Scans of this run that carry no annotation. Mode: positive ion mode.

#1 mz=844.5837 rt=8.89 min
117.0911 / 6, 175.1331 / 3,
233.1784 / 2, 302.2099 / 2,
331.2401 / 2, 389.2517 / 3,
505.3343 / 2, 531.3705 / 1,
795.5593 / 2, 808.0073 / 5,
840.9159 / 2, 841.2317 / 4,
841.5743 / 6, 842.0128 / 2,
842.1063 / 16, 842.2522 / 2,
842.6058 / 16, 844.5822 / 100

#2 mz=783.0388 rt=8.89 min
87.0436 / 45, 99.0787 / 6,
101.0982 / 8, 117.0895 / 13,
200.1229 / 9, 227.1281 / 6,
258.1667 / 11, 337.1012 / 8,
487.3177 / 8, 734.0018 / 6,
762.5131 / 23, 763.0021 / 13,
763.5141 / 13, 779.4984 / 13,
779.5568 / 9, 780.5687 / 18,
781.0607 / 17, 783.0380 / 100

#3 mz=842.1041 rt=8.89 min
117.0884 / 16, 157.1255 / 8,
175.1313 / 11, 233.1775 / 14,
244.1627 / 11, 273.1833 / 16,
291.2164 / 8, 337.1042 / 10,
389.2527 / 7, 505.3334 / 12,
563.3851 / 7, 621.4098 / 14,
679.4610 / 12, 737.5122 / 9,
834.0950 / 11, 839.5701 / 22,
839.6282 / 16, 842.1034 / 100

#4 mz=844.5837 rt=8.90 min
117.0911 / 4, 175.1330 / 3,
233.1755 / 3, 244.1664 / 2,
273.1846 / 2, 337.0990 / 1,
447.2895 / 1, 563.3825 / 1,
737.5023 / 1, 807.9982 / 4,
833.5918 / 1, 840.5795 / 1,
840.9049 / 2, 841.5798 / 5,
841.9175 / 1, 842.1069 / 22,
842.6045 / 18, 844.5829 / 100

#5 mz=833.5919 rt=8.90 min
101.0953 / 17, 115.0762 / 20,
117.0912 / 100, 157.1233 / 17,
175.1326 / 51, 186.1248 / 49,
215.1447 / 45, 233.1752 / 32,
244.1653 / 53, 273.1888 / 19,
291.2122 / 20, 302.2101 / 25,
302.7092 / 17, 447.2946 / 23,
505.3387 / 20, 563.3724 / 16,
829.5742 / 20, 831.5742 / 16

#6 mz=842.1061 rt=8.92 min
87.0434 / 8, 117.0907 / 21,
175.1359 / 16, 233.1783 / 10,
244.1664 / 8, 389.2537 / 9,
447.2712 / 7, 505.3392 / 9,
563.3766 / 9, 621.4207 / 12,
679.4581 / 8, 833.5929 / 11,
834.0909 / 7, 839.5760 / 22,
839.6241 / 14, 840.1249 / 13,
840.5776 / 8, 842.1070 / 100

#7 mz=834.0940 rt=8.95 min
81.0310 / 37, 87.0458 / 32,
99.0794 / 34, 101.0956 / 32,
115.0751 / 31, 117.0907 / 100,
175.1331 / 95, 186.1247 / 56,
215.1452 / 57, 233.1767 / 44,
244.1661 / 62, 273.1853 / 53,
302.2104 / 40, 389.2516 / 38,
447.2932 / 58, 505.3347 / 31,
621.4177 / 39, 679.4545 / 34

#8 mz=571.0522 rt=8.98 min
81.0323 / 5, 140.0708 / 5,
186.1372 / 6, 247.8313 / 6,
259.1869 / 5, 282.2726 / 7,
283.2822 / 21, 284.2852 / 16,
310.3098 / 13, 311.3120 / 15,
312.3169 / 13, 319.1888 / 11,
329.3466 / 6, 447.2854 / 7,
567.5840 / 14, 568.5740 / 12,
569.3242 / 13, 571.0509 / 100

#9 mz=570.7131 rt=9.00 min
117.0934 / 8, 273.1913 / 7,
282.2751 / 16, 283.2828 / 36,
284.2869 / 42, 300.3040 / 10,
301.3135 / 25, 310.3161 / 25,
311.3173 / 30, 312.3170 / 30,
319.1929 / 9, 329.3430 / 7,
447.3030 / 9, 537.0057 / 8,
567.4839 / 8, 567.5699 / 58,
568.5876 / 26, 570.7180 / 100

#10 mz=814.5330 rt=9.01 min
87.0433 / 21, 101.0958 / 3,
117.0921 / 4, 175.1364 / 3,
186.1245 / 5, 229.1451 / 2,
258.1622 / 4, 338.1080 / 2,
652.5935 / 3, 764.1848 / 3,
791.5315 / 6, 792.0365 / 5,
811.5575 / 3, 811.6275 / 3,
812.0594 / 31, 812.4745 / 2,
812.5629 / 34, 814.5355 / 100

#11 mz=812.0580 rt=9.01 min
87.0438 / 72, 115.0742 / 6,
117.0892 / 8, 175.1301 / 10,
203.1353 / 15, 261.1666 / 7,
278.2450 / 7, 365.1418 / 7,
420.3041 / 8, 634.5781 / 8,
652.5842 / 9, 653.5938 / 11,
791.5212 / 13, 792.0240 / 18,
808.5719 / 9, 809.5710 / 28,
810.0838 / 20, 812.0581 / 100

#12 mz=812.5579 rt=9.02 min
81.0289 / 7, 87.0431 / 62,
117.0913 / 12, 157.1186 / 7,
175.1311 / 7, 203.1306 / 10,
325.2188 / 7, 417.2487 / 12,
652.5806 / 20, 791.5343 / 24,
792.0323 / 19, 795.5546 / 9,
809.5596 / 13, 809.5941 / 12,
809.6746 / 7, 810.0797 / 18,
810.5959 / 16, 812.5641 / 100

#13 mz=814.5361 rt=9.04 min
87.0437 / 14, 117.0922 / 2,
200.1261 / 2, 203.1279 / 4,
258.1618 / 2, 287.1813 / 2,
337.1040 / 2, 475.2823 / 2,
653.5920 / 3, 764.5343 / 3,
791.5270 / 9, 792.0347 / 6,
792.5389 / 3, 811.5551 / 2,
811.6132 / 3, 812.0556 / 31,
812.5662 / 27, 814.5352 / 100

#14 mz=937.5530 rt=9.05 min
337.1023 / 4, 349.0088 / 3,
523.2729 / 3, 633.2762 / 4,
751.3489 / 5, 752.3525 / 4,
765.5700 / 6, 772.6508 / 3,
807.4150 / 10, 808.4194 / 4,
861.3204 / 4, 879.4565 / 4,
881.4865 / 5, 882.4964 / 5,
883.4835 / 4, 933.6819 / 5,
935.5329 / 31, 937.5475 / 100

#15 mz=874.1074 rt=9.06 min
81.0306 / 3, 87.0433 / 4,
117.0884 / 7, 175.1332 / 5,
186.1219 / 4, 233.1735 / 7,
244.1710 / 3, 324.2343 / 3,
331.2153 / 3, 337.0977 / 3,
737.5065 / 3, 822.2436 / 3,
870.6262 / 5, 871.1288 / 21,
871.6279 / 17, 872.1207 / 4,
872.5858 / 11, 874.1016 / 100

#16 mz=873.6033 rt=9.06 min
87.0429 / 2, 115.0747 / 2,
117.0919 / 6, 175.1354 / 5,
215.1460 / 3, 233.1826 / 2,
273.1869 / 3, 331.2127 / 2,
371.2500 / 2, 389.2560 / 2,
447.3040 / 2, 505.3371 / 2,
822.2291 / 3, 870.1058 / 2,
870.5944 / 2, 871.1195 / 17,
871.6270 / 24, 873.6063 / 100

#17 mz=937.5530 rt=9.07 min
251.1238 / 3, 265.1444 / 2,
322.1301 / 3, 395.0255 / 2,
621.2084 / 2, 677.2670 / 3,
695.2944 / 3, 740.5651 / 2,
751.3394 / 6, 752.3530 / 2,
765.5692 / 7, 807.4135 / 5,
808.4154 / 3, 881.4914 / 3,
882.4893 / 3, 934.6745 / 3,
935.5326 / 14, 937.5496 / 100

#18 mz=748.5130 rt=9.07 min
81.0306 / 13, 99.0799 / 7,
101.0959 / 14, 108.0877 / 8,
115.0739 / 7, 117.0926 / 24,
157.1206 / 9, 166.1287 / 6,
175.1368 / 8, 186.1218 / 5,
214.1407 / 7, 233.1761 / 19,
744.8428 / 12, 745.1870 / 6,
745.5078 / 16, 746.0354 / 11,
746.5281 / 16, 748.5134 / 100

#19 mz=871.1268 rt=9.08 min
101.0954 / 10, 117.0894 / 33,
175.1327 / 15, 233.1752 / 27,
244.1670 / 12, 389.2545 / 10,
505.3362 / 17, 621.4237 / 22,
622.4109 / 16, 737.5061 / 18,
786.0238 / 11, 786.5033 / 13,
853.5975 / 21, 862.6237 / 15,
867.6024 / 14, 867.6471 / 12,
868.6483 / 23, 871.1249 / 100

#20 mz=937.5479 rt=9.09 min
337.1122 / 5, 338.1177 / 3,
649.2775 / 3, 695.2997 / 3,
751.3453 / 3, 764.5443 / 5,
765.5790 / 12, 766.5569 / 5,
769.3953 / 3, 779.4304 / 3,
807.4117 / 7, 808.4201 / 3,
825.4208 / 3, 881.4915 / 6,
882.4792 / 3, 933.5763 / 2,
935.5392 / 5, 937.5510 / 100

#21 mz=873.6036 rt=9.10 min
87.0447 / 1, 117.0904 / 2,
175.1330 / 2, 233.1756 / 3,
273.1913 / 1, 302.2105 / 2,
313.1947 / 1, 331.2293 / 1,
447.2970 / 2, 503.3245 / 1,
505.3359 / 3, 621.4107 / 1,
679.4554 / 2, 737.4897 / 1,
870.6086 / 2, 871.1274 / 16,
871.6281 / 17, 873.6019 / 100

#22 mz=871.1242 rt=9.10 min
81.0300 / 10, 115.0720 / 8,
117.0897 / 12, 157.1205 / 10,
175.1334 / 21, 233.1761 / 14,
302.2079 / 9, 447.2946 / 17,
505.3326 / 7, 563.3835 / 15,
564.3792 / 8, 621.4224 / 7,
679.4559 / 11, 737.4910 / 10,
795.5343 / 9, 868.6534 / 15,
869.1545 / 8, 871.1260 / 100

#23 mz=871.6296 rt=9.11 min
99.0803 / 8, 117.0905 / 23,
175.1348 / 19, 186.1234 / 10,
273.1956 / 11, 331.2161 / 8,
447.2922 / 17, 505.3326 / 12,
563.3822 / 14, 621.4246 / 17,
679.4722 / 12, 737.4984 / 14,
738.4957 / 9, 853.5738 / 10,
868.6556 / 29, 869.6322 / 8,
870.1141 / 14, 871.6245 / 100

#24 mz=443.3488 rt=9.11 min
124.0882 / 5, 149.0944 / 4,
163.1104 / 6, 167.0322 / 4,
176.9876 / 4, 193.1906 / 4,
214.9838 / 4, 221.1389 / 5,
243.2126 / 5, 247.8512 / 7,
255.2104 / 5, 289.2919 / 4,
361.2883 / 4, 389.1745 / 5,
399.2367 / 5, 441.1789 / 7,
441.3572 / 9, 443.3442 / 100

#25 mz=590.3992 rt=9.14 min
81.0292 / 4, 117.0926 / 7,
186.1208 / 5, 215.1445 / 6,
247.8306 / 4, 310.2918 / 3,
310.3199 / 4, 333.2014 / 3,
337.2758 / 4, 351.2299 / 3,
389.2600 / 4, 438.2916 / 4,
447.3043 / 4, 587.4299 / 10,
587.5500 / 52, 588.3778 / 6,
588.5482 / 31, 590.4003 / 100

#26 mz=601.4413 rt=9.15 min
87.0449 / 3, 117.0910 / 2,
175.1495 / 3, 186.1277 / 4,
307.2798 / 2, 316.1604 / 2,
317.1734 / 29, 318.1768 / 5,
345.2028 / 2, 354.8528 / 3,
365.1320 / 3, 411.3621 / 100,
412.3643 / 28, 413.3675 / 5,
553.3418 / 2, 598.4599 / 4,
599.4341 / 6, 601.4401 / 25

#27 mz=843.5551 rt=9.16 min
87.0453 / 18, 117.0902 / 3,
203.1292 / 4, 233.1725 / 3,
258.1601 / 3, 337.1070 / 4,
365.1393 / 5, 526.3632 / 3,
807.9977 / 7, 820.5566 / 8,
821.0642 / 5, 821.5518 / 5,
839.6347 / 5, 840.6059 / 3,
841.0847 / 29, 841.5806 / 36,
841.9031 / 6, 843.5589 / 100

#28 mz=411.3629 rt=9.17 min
81.0289 / 6, 81.0711 / 11,
107.0490 / 6, 109.1026 / 6,
121.0981 / 10, 135.1131 / 10,
137.1374 / 7, 165.1633 / 5,
174.1430 / 6, 175.1433 / 10,
185.1363 / 8, 232.1772 / 6,
241.1982 / 8, 287.2697 / 6,
354.3864 / 6, 395.3741 / 9,
409.3803 / 42, 411.3589 / 100

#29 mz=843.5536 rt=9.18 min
87.0435 / 9, 99.0802 / 3,
200.1228 / 2, 203.1283 / 3,
229.1452 / 5, 337.1052 / 2,
808.0010 / 2, 820.5547 / 5,
821.0551 / 6, 821.5549 / 4,
822.0648 / 2, 839.5853 / 2,
840.5985 / 3, 841.0803 / 23,
841.2309 / 2, 841.5827 / 24,
841.9196 / 3, 843.5586 / 100

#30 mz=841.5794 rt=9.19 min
87.0438 / 56, 117.0919 / 10,
175.1334 / 11, 203.1270 / 12,
258.1719 / 6, 287.1845 / 6,
341.1963 / 7, 365.1331 / 12,
820.5610 / 34, 821.0527 / 30,
821.5569 / 17, 837.5579 / 7,
838.5176 / 8, 838.5886 / 16,
839.1089 / 17, 839.5874 / 9,
839.6417 / 8, 841.5792 / 100

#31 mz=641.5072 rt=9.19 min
89.0628 / 16, 237.2204 / 43,
266.2491 / 51, 294.2429 / 100,
295.2501 / 42, 312.2539 / 49,
325.1967 / 45, 330.2657 / 26,
337.1057 / 34, 381.2778 / 38,
382.2795 / 20, 399.2878 / 34,
536.4691 / 23, 623.5150 / 24,
638.4854 / 19, 638.5375 / 16,
639.4677 / 37, 641.5030 / 55

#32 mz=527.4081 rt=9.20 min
99.0793 / 2, 131.0518 / 2,
146.0901 / 2, 189.0567 / 2,
190.9028 / 5, 197.0784 / 3,
208.9133 / 3, 241.1214 / 2,
243.1022 / 2, 243.1366 / 18,
244.0977 / 3, 244.1411 / 4,
269.1228 / 2, 508.4077 / 2,
511.3948 / 2, 524.3153 / 2,
525.3601 / 8, 527.4050 / 100

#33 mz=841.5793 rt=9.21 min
87.0445 / 43, 157.1213 / 12,
203.1256 / 8, 327.2133 / 6,
475.2873 / 9, 527.4044 / 9,
756.4990 / 6, 792.0264 / 7,
820.5618 / 17, 821.0612 / 18,
821.5430 / 10, 822.0701 / 6,
837.5619 / 6, 838.6041 / 13,
838.6986 / 6, 839.0997 / 24,
839.5901 / 15, 841.5772 / 100

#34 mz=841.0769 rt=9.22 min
87.0430 / 68, 175.1336 / 17,
337.1104 / 14, 341.1984 / 13,
527.4037 / 14, 791.5283 / 16,
792.0331 / 18, 820.5554 / 27,
821.0560 / 30, 821.5604 / 20,
837.5852 / 16, 837.6378 / 18,
838.5811 / 11, 838.6277 / 24,
839.0979 / 24, 839.1435 / 14,
839.5736 / 18, 841.0789 / 100

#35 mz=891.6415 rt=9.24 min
87.0452 / 15, 117.0907 / 54,
175.1327 / 14, 233.1797 / 15,
244.1614 / 12, 264.2695 / 100,
265.2686 / 36, 270.7123 / 12,
273.1889 / 21, 282.2821 / 20,
283.2811 / 12, 302.2029 / 13,
548.5390 / 55, 549.5438 / 27,
566.5420 / 17, 872.6539 / 16,
889.6602 / 37, 891.6326 / 29

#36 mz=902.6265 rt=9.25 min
87.0447 / 6, 117.0928 / 9,
231.1610 / 3, 345.2480 / 3,
612.9256 / 5, 679.4545 / 4,
737.4775 / 5, 815.0587 / 5,
815.5565 / 4, 816.0770 / 3,
863.5578 / 3, 898.6785 / 6,
899.6094 / 11, 899.6716 / 18,
900.1425 / 18, 900.6494 / 21,
900.7393 / 3, 902.6271 / 100

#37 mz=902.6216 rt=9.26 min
117.0904 / 7, 157.1063 / 4,
175.1373 / 4, 215.1697 / 3,
301.2096 / 3, 389.2633 / 4,
505.3426 / 3, 690.4513 / 3,
815.0319 / 4, 816.0563 / 3,
874.6746 / 3, 898.6628 / 7,
898.9260 / 3, 899.1306 / 4,
899.6680 / 11, 900.1510 / 13,
900.6475 / 19, 902.6229 / 100

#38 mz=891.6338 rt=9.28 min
87.0418 / 15, 99.0798 / 31,
115.0776 / 33, 117.0902 / 100,
175.1324 / 70, 215.1430 / 27,
233.1730 / 30, 244.1646 / 51,
273.1836 / 56, 291.2174 / 14,
302.2086 / 26, 302.7059 / 16,
447.2925 / 22, 505.3293 / 17,
621.4248 / 14, 737.5156 / 15,
887.6006 / 17, 889.6616 / 21

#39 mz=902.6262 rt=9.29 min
99.0803 / 2, 115.0741 / 2,
117.0897 / 3, 186.1214 / 2,
233.1758 / 2, 371.2358 / 2,
505.3438 / 2, 603.4148 / 2,
621.4192 / 2, 679.4575 / 2,
737.4976 / 2, 853.5889 / 2,
898.6682 / 2, 899.1553 / 4,
899.6454 / 5, 900.1424 / 19,
900.6471 / 23, 902.6260 / 100

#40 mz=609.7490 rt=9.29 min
81.0310 / 5, 87.0437 / 4,
117.0900 / 4, 175.1359 / 5,
186.1275 / 5, 215.1426 / 3,
228.8139 / 4, 233.1720 / 5,
291.2184 / 3, 302.2118 / 5,
331.2278 / 5, 389.2517 / 3,
447.2933 / 5, 467.3090 / 6,
505.3352 / 6, 563.3681 / 3,
607.4462 / 5, 609.7477 / 100

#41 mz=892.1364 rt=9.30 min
101.0943 / 26, 117.0913 / 85,
157.1216 / 22, 175.1316 / 100,
186.1239 / 43, 215.1433 / 54,
233.1742 / 48, 244.1679 / 59,
273.1887 / 32, 302.2089 / 32,
360.2536 / 37, 447.3034 / 26,
505.3396 / 25, 563.3716 / 23,
621.4273 / 23, 679.4658 / 24,
888.0999 / 23, 889.6594 / 31

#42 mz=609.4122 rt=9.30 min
81.0325 / 3, 101.0716 / 3,
117.0894 / 6, 157.1217 / 3,
175.1336 / 5, 215.1423 / 4,
228.8170 / 3, 244.1612 / 5,
273.1875 / 7, 327.1948 / 3,
360.2449 / 3, 389.2480 / 4,
438.2909 / 4, 503.3150 / 3,
563.3734 / 3, 606.4352 / 4,
607.5004 / 6, 609.4117 / 100

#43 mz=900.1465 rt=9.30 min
87.0445 / 19, 117.0894 / 19,
157.1243 / 13, 175.1323 / 31,
233.1750 / 14, 329.1955 / 14,
331.2206 / 16, 349.2588 / 12,
389.2529 / 20, 447.2950 / 17,
505.3401 / 15, 563.3730 / 14,
679.4597 / 26, 737.5004 / 24,
795.5405 / 20, 896.6592 / 12,
897.6614 / 18, 900.1487 / 100

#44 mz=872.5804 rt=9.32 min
87.0442 / 15, 117.0928 / 3,
278.2523 / 4, 365.1421 / 3,
475.2872 / 3, 591.3802 / 3,
662.6036 / 3, 692.6465 / 4,
710.6559 / 6, 711.6672 / 3,
820.5464 / 3, 849.5736 / 17,
850.0621 / 5, 850.5760 / 4,
869.6250 / 3, 870.1028 / 27,
870.6050 / 41, 872.5764 / 100

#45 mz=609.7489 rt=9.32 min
81.0295 / 3, 101.0934 / 3,
115.0740 / 3, 117.0914 / 7,
175.1328 / 4, 186.1246 / 7,
215.1468 / 6, 233.1761 / 4,
244.1593 / 3, 247.8368 / 4,
305.8674 / 3, 331.2324 / 5,
389.2532 / 4, 438.7852 / 3,
563.3812 / 3, 589.4818 / 6,
590.0145 / 3, 609.7470 / 100

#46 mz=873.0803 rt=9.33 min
87.0437 / 12, 101.0949 / 3,
117.0904 / 3, 203.1298 / 3,
258.1622 / 3, 533.3347 / 3,
540.4739 / 3, 680.6135 / 4,
710.6642 / 4, 849.5721 / 7,
850.0715 / 11, 850.5692 / 2,
851.0825 / 3, 869.6384 / 3,
870.0987 / 43, 870.6034 / 36,
871.1069 / 26, 873.0808 / 100

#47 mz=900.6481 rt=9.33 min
117.0918 / 34, 175.1323 / 14,
244.1642 / 14, 371.2448 / 14,
389.2500 / 25, 447.2900 / 18,
505.3413 / 14, 563.3742 / 26,
621.4155 / 30, 622.4169 / 11,
679.4622 / 17, 680.4662 / 15,
737.5038 / 17, 795.5415 / 20,
897.6705 / 17, 898.6755 / 43,
899.1412 / 11, 900.6531 / 100

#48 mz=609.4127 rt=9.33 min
117.0916 / 8, 175.1344 / 7,
215.1426 / 4, 267.1801 / 5,
313.2031 / 4, 314.2051 / 3,
322.2083 / 3, 329.2082 / 3,
371.2400 / 4, 389.2591 / 4,
409.2773 / 3, 411.3626 / 4,
429.2820 / 3, 438.2907 / 3,
438.7875 / 3, 448.3065 / 3,
589.4901 / 3, 609.4149 / 100

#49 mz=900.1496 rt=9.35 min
117.0905 / 17, 175.1317 / 7,
233.1806 / 7, 273.1907 / 7,
389.2487 / 10, 447.2893 / 10,
505.3269 / 14, 563.3810 / 12,
621.4207 / 13, 622.4200 / 7,
679.4564 / 10, 737.5087 / 16,
795.5488 / 12, 814.5372 / 8,
853.5882 / 7, 897.6607 / 7,
898.1624 / 9, 900.1525 / 100

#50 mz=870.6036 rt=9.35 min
81.0313 / 7, 87.0439 / 63,
99.0776 / 9, 207.1237 / 10,
399.2254 / 7, 417.2471 / 7,
710.6749 / 7, 765.4930 / 7,
821.0530 / 9, 849.5742 / 37,
850.0757 / 27, 850.5845 / 20,
851.0717 / 15, 866.9067 / 9,
867.6223 / 35, 868.1218 / 12,
868.6447 / 15, 870.6055 / 100

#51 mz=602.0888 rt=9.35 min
81.0299 / 52, 157.1021 / 30,
186.1224 / 38, 228.8211 / 34,
233.1814 / 44, 244.1660 / 37,
247.8348 / 69, 267.1779 / 31,
273.1812 / 100, 331.2026 / 29,
380.2501 / 31, 400.2617 / 31,
443.3470 / 30, 444.3568 / 30,
447.2941 / 36, 505.3335 / 82,
599.4285 / 70, 600.4255 / 46

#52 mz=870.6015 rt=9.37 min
87.0451 / 47, 99.0813 / 9,
145.0932 / 10, 203.1272 / 13,
207.1216 / 9, 417.2522 / 9,
821.0558 / 9, 827.0698 / 16,
849.5854 / 20, 850.0827 / 27,
850.5844 / 14, 851.0745 / 12,
867.5850 / 10, 867.6326 / 22,
868.1322 / 25, 868.6168 / 13,
868.6428 / 15, 870.6052 / 100

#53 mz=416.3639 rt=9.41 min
122.0751 / 6, 123.0819 / 9,
138.0694 / 5, 150.0670 / 9,
150.1010 / 4, 151.0753 / 72,
152.0836 / 20, 164.0869 / 8,
205.1148 / 5, 213.1514 / 5,
231.0748 / 5, 265.0118 / 7,
317.1901 / 4, 331.0421 / 5,
369.2181 / 5, 414.3266 / 15,
414.4197 / 7, 416.3661 / 100

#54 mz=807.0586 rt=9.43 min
86.0626 / 7, 87.0440 / 9,
101.0957 / 10, 117.0892 / 7,
157.1198 / 10, 206.1373 / 12,
229.1445 / 13, 351.2566 / 7,
398.0663 / 8, 601.0339 / 7,
802.6207 / 8, 803.5697 / 18,
803.6141 / 22, 804.5804 / 11,
804.6174 / 11, 805.4768 / 9,
805.5208 / 23, 807.0593 / 100

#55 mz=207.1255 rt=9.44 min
83.0587 / 6, 84.0432 / 2,
121.0927 / 1, 124.0886 / 10,
125.0848 / 3, 148.0853 / 28,
150.0635 / 1, 165.0766 / 3,
165.1144 / 46, 166.1013 / 21,
190.0958 / 1, 207.1246 / 100

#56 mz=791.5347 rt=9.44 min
81.0317 / 8, 99.0793 / 13,
115.0728 / 9, 157.1245 / 17,
177.1183 / 6, 206.1418 / 12,
227.1998 / 8, 233.1792 / 8,
235.1607 / 12, 546.3654 / 7,
739.9631 / 7, 747.4843 / 13,
768.5272 / 9, 769.0363 / 12,
788.5468 / 15, 789.0561 / 35,
789.5588 / 40, 791.5319 / 100

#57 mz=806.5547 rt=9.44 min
87.0420 / 10, 99.0802 / 8,
115.0759 / 6, 117.0925 / 9,
157.1124 / 5, 175.1326 / 7,
175.1501 / 6, 229.1506 / 6,
235.1486 / 6, 259.1679 / 6,
264.2683 / 5, 636.1052 / 6,
802.6107 / 15, 803.5504 / 8,
803.6107 / 9, 804.0779 / 14,
804.5787 / 22, 806.5582 / 100

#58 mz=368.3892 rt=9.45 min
85.1016 / 1, 86.0613 / 1,
130.1227 / 1, 132.9858 / 1,
145.0916 / 1, 167.0829 / 1,
172.1794 / 1, 180.9922 / 1,
230.8509 / 1, 231.0230 / 1,
240.2305 / 1, 243.0982 / 1,
267.2527 / 1, 272.1612 / 1,
275.1237 / 1, 283.0425 / 1,
366.1392 / 17, 368.3885 / 100

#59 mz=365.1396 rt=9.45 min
83.0850 / 1, 87.0387 / 1,
99.0792 / 1, 105.0443 / 1,
111.0784 / 1, 195.1064 / 1,
199.9893 / 1, 242.2484 / 1,
243.0789 / 1, 243.1004 / 1,
261.8947 / 1, 281.0510 / 1,
298.8159 / 1, 309.3228 / 1,
312.3369 / 1, 349.2016 / 1,
362.7377 / 1, 365.1360 / 100

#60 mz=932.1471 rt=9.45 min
108.0840 / 2, 117.0906 / 6,
158.1122 / 3, 233.1850 / 3,
389.2538 / 3, 505.3318 / 2,
589.4383 / 2, 621.4163 / 2,
793.5280 / 2, 844.0583 / 4,
928.6533 / 4, 929.0986 / 2,
929.1674 / 12, 929.6654 / 16,
930.1760 / 7, 930.5188 / 2,
930.6324 / 22, 932.1462 / 100

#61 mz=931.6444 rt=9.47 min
81.0308 / 3, 87.0415 / 2,
101.0974 / 2, 117.0942 / 3,
175.1359 / 4, 215.1407 / 2,
233.1716 / 3, 411.1544 / 2,
447.3139 / 2, 679.4722 / 3,
763.4921 / 2, 795.5392 / 2,
927.6517 / 2, 927.7015 / 2,
928.6418 / 4, 929.1724 / 14,
929.6757 / 16, 931.6472 / 100

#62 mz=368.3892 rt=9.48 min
88.0762 / 1, 100.0693 / 1,
123.1107 / 1, 133.1042 / 1,
317.8071 / 1, 366.1380 / 11,
368.3894 / 100

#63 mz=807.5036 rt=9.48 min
87.0442 / 2, 157.1236 / 3,
337.1044 / 33, 338.1104 / 7,
381.2645 / 11, 382.2658 / 3,
493.3235 / 4, 493.3883 / 100,
494.3916 / 30, 495.3921 / 6,
803.5528 / 3, 803.6044 / 3,
804.5798 / 5, 805.0865 / 3,
805.5262 / 3, 805.6004 / 2

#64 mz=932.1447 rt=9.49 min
117.0883 / 3, 407.3002 / 2,
447.2966 / 2, 563.3724 / 1,
679.4557 / 3, 680.4620 / 2,
735.5074 / 2, 737.5053 / 2,
796.5396 / 2, 853.5873 / 2,
880.6039 / 2, 928.1456 / 3,
928.6519 / 3, 929.1691 / 14,
929.6613 / 10, 930.1661 / 7,
930.6377 / 16, 932.1474 / 100

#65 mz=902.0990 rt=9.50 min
87.0449 / 12, 99.0800 / 3,
145.0876 / 2, 203.1272 / 3,
233.1798 / 2, 849.5738 / 2,
850.0768 / 2, 878.5919 / 9,
879.0991 / 10, 879.5930 / 3,
880.0952 / 2, 880.6011 / 2,
898.6633 / 2, 899.1212 / 27,
899.2999 / 2, 899.6229 / 31,
900.1314 / 18, 902.1014 / 100

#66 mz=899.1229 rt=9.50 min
81.0295 / 10, 87.0435 / 58,
145.0885 / 9, 157.1211 / 10,
175.1361 / 11, 200.1176 / 7,
203.1277 / 30, 425.2049 / 7,
494.3842 / 8, 841.9162 / 6,
878.5939 / 33, 879.1025 / 38,
879.6033 / 17, 880.0821 / 8,
895.0747 / 8, 896.6424 / 12,
897.1603 / 12, 899.1196 / 100

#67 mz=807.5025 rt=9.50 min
101.0976 / 4, 144.0830 / 3,
145.0865 / 6, 157.1252 / 3,
198.1242 / 3, 200.1508 / 3,
337.1077 / 27, 338.1180 / 10,
381.2619 / 6, 383.2794 / 3,
493.3889 / 100, 494.3961 / 40,
495.4074 / 5, 786.0163 / 4,
803.6126 / 4, 804.0813 / 4,
804.5833 / 8, 805.5276 / 15

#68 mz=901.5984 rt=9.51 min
81.0326 / 2, 87.0435 / 10,
145.0856 / 3, 157.1212 / 2,
203.1264 / 2, 229.1450 / 2,
233.1729 / 3, 823.5374 / 2,
849.5753 / 2, 878.5938 / 8,
879.0896 / 4, 879.5890 / 3,
897.6589 / 4, 898.6605 / 3,
899.1256 / 26, 899.2763 / 2,
899.6208 / 33, 901.5997 / 100

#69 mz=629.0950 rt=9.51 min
87.0445 / 3, 101.0924 / 3,
117.0908 / 4, 157.1054 / 4,
175.1341 / 5, 186.1235 / 5,
215.1488 / 3, 267.1802 / 4,
313.1971 / 3, 371.2410 / 3,
389.2456 / 3, 439.3010 / 3,
447.2914 / 4, 625.5038 / 7,
626.4924 / 5, 627.1169 / 4,
627.4448 / 4, 629.0948 / 100

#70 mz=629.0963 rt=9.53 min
81.0316 / 4, 99.0817 / 5,
117.0906 / 3, 175.1344 / 4,
186.1237 / 5, 215.1434 / 4,
244.1671 / 4, 247.8311 / 9,
267.1823 / 6, 305.8753 / 3,
317.1743 / 4, 389.2563 / 4,
505.3322 / 3, 621.4148 / 4,
625.5030 / 8, 626.4958 / 7,
627.4479 / 5, 629.0958 / 100

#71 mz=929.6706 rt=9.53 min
99.0816 / 10, 117.0899 / 27,
175.1348 / 17, 233.1750 / 15,
302.2093 / 11, 389.2451 / 12,
505.3462 / 12, 563.3761 / 15,
621.4146 / 15, 679.4613 / 19,
737.4977 / 14, 795.5385 / 20,
853.5795 / 10, 921.1628 / 10,
926.6821 / 10, 927.1733 / 9,
928.1674 / 10, 929.6688 / 100

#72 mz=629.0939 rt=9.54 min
117.0894 / 6, 175.1337 / 4,
186.1260 / 6, 190.9004 / 3,
215.1463 / 3, 233.1756 / 3,
247.8268 / 3, 273.1800 / 3,
317.1729 / 9, 380.2470 / 3,
389.2484 / 4, 409.2760 / 3,
447.2905 / 6, 621.4338 / 4,
625.4972 / 6, 626.5070 / 7,
627.4657 / 5, 629.0966 / 100

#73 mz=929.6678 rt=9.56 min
99.0786 / 10, 117.0906 / 26,
175.1320 / 8, 244.1718 / 12,
389.2512 / 11, 447.2954 / 12,
505.3337 / 16, 563.3757 / 13,
621.4219 / 18, 679.4620 / 23,
737.4995 / 25, 738.5062 / 15,
795.5433 / 14, 796.5421 / 11,
853.5873 / 19, 911.6254 / 10,
928.1558 / 11, 929.6752 / 100

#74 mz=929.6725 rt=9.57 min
117.0907 / 19, 389.2488 / 17,
447.2931 / 13, 505.3376 / 25,
563.3796 / 19, 621.4221 / 33,
622.4262 / 14, 679.4625 / 22,
737.4964 / 21, 738.5114 / 14,
795.5542 / 22, 853.5720 / 13,
854.5890 / 11, 926.6784 / 18,
927.1913 / 12, 927.6864 / 11,
928.1395 / 12, 929.6674 / 100

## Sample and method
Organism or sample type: Homo sapiens
MS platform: maXis
Run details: material: feces
Study: Danone fermentation study
